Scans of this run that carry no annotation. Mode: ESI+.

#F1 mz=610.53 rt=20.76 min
267.09 51
268.99 126
284.61 181
298.74 40
354.86 999
370.48 63
386.56 115
438.38 43
496.97 48
593.00 45

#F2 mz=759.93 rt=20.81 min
266.92 80
281.00 71
281.94 110
282.87 115
285.69 65
298.59 999
299.57 472
312.48 236
313.58 98
325.74 132
354.74 58
357.81 109
358.61 191
359.52 159
360.65 109
414.89 127
415.81 121
428.75 221
429.74 368
460.50 74
502.85 344
503.77 690

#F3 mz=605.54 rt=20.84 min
250.24 55
306.45 104
313.69 97
329.09 56
369.63 172
370.26 163
378.96 56
383.94 49
409.95 87
418.63 70
425.71 651
436.99 101
441.25 53
446.95 59
463.71 54
464.58 95
482.82 196
493.19 764
549.22 999
594.47 129
595.09 985
596.03 214

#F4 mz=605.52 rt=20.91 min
306.89 65
313.50 81
362.69 105
369.64 345
410.03 65
418.53 85
425.03 55
425.74 484
437.09 72
440.95 44
464.20 49
482.84 258
493.13 783
549.21 629
595.05 999
596.05 190

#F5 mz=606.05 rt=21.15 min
313.63 52
369.67 115
370.29 87
410.06 146
424.95 77
425.76 400
426.41 44
437.38 42
440.96 42
482.87 87
483.88 44
493.27 560
494.10 82
549.38 609
595.00 999
596.05 166

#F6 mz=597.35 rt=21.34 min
186.48 140
242.31 155
249.44 211
298.41 156
305.50 555
310.36 121
354.45 553
361.50 482
371.92 132
386.37 118
417.58 385
440.59 158
462.78 159
466.29 160
466.97 392
480.65 179
483.24 223
484.84 187
497.52 138
498.48 479
541.27 665
579.05 999

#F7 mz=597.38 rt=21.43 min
177.90 127
242.72 171
249.78 113
278.78 114
298.41 408
305.53 173
324.60 160
354.08 394
354.84 227
361.47 300
368.50 155
417.62 999
440.31 120
462.73 269
466.61 625
480.69 344
484.16 200
485.00 326
498.49 419
541.10 680
578.96 818
594.18 115

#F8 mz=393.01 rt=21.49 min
149.00 999
150.02 642
150.94 68
166.79 500
167.75 342
181.85 52
259.73 52
261.07 209
261.74 51
278.74 462
279.74 645
280.78 240

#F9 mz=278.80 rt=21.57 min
112.66 53
148.88 266
163.12 83
166.73 999
175.67 46
220.62 123
279.10 104

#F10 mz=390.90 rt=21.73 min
148.98 999
162.92 42
166.70 551
260.53 91
278.70 753

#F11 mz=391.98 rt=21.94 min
112.63 49
148.99 999
166.79 553
180.61 43
259.49 48
260.52 104
278.71 776

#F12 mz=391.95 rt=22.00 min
148.97 999
166.71 493
180.66 48
260.48 228
278.71 762

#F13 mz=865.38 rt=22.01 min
317.00 141
334.63 402
348.88 253
352.47 694
365.46 311
366.27 164
380.00 167
394.57 299
474.95 822
476.14 172
479.79 152
487.04 73
489.83 174
490.78 215
492.15 377
502.72 76
503.39 87
505.08 181
506.29 999
507.55 187
581.26 60
720.47 144

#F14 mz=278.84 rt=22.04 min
112.45 82
148.98 999
166.70 751
180.86 233
249.38 222
252.63 103
258.96 166
279.07 67

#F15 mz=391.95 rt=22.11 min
112.62 49
148.96 999
166.75 653
180.74 41
260.40 190
278.71 892

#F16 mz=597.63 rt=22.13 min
242.31 237
249.55 468
298.63 330
305.48 722
354.50 480
361.71 489
372.43 264
384.93 150
385.73 388
386.56 172
410.21 155
417.71 432
466.87 632
480.63 314
484.09 442
498.33 999
499.06 166
541.38 738
578.99 667
579.97 293
594.06 150
595.80 207

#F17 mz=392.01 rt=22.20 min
112.62 41
148.99 999
166.76 483
260.12 167
260.75 68
278.71 783

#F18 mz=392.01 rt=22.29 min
149.00 999
162.99 55
166.73 540
260.00 93
260.65 109
277.82 50
278.71 677

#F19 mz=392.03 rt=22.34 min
148.99 999
166.73 507
260.46 168
278.70 711

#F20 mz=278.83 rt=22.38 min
112.60 77
148.90 270
166.68 999
222.08 107
237.30 57
250.56 96

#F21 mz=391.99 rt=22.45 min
149.00 999
162.97 43
166.74 523
180.69 72
260.35 216
277.88 48
278.73 796

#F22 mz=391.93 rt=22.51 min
112.71 51
148.99 999
163.00 48
166.73 486
180.71 44
259.61 45
260.47 153
278.74 756

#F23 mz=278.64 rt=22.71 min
148.89 332
162.74 105
166.79 999
180.78 60
236.27 42
242.60 205
278.95 148

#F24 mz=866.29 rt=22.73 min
316.95 69
334.65 267
348.82 44
352.36 158
366.53 77
380.07 64
394.14 67
475.02 943
476.09 151
488.97 61
490.39 70
491.32 190
492.25 421
493.44 48
504.83 130
505.65 133
506.42 999
507.49 141

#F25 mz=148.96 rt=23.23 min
84.62 46
116.62 999
121.81 60
129.88 94
134.00 101
134.86 49
148.98 103

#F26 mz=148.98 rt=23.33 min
101.98 53
116.68 999
129.90 45
134.64 46
148.88 414

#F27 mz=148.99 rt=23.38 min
115.90 55
116.69 999
134.05 43
149.33 150

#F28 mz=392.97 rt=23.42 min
112.48 52
149.01 999
150.00 591
151.01 65
162.99 45
163.99 42
166.74 476
167.76 364
180.61 64
260.72 139
261.51 179
278.26 70
278.87 240
279.82 604
280.82 86
355.11 48

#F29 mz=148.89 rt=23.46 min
72.85 50
102.55 72
116.56 999
129.84 177
134.43 334
148.78 131

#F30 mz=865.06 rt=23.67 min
332.33 42
334.49 161
352.15 162
362.73 83
366.15 47
379.48 52
380.25 44
381.24 46
394.47 43
409.86 63
474.93 640
489.49 48
490.96 74
491.72 235
492.47 64
503.51 44
504.63 85
506.34 999
647.28 69
834.35 42
836.73 47

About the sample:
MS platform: LCQ Advantage
Treatment: untreated
Run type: medium control
Data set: Biofilm inhibitor taurolithocholic acid alters colony morphology, specialized metabolism, and virulence of Pseudomonas aeruginosa
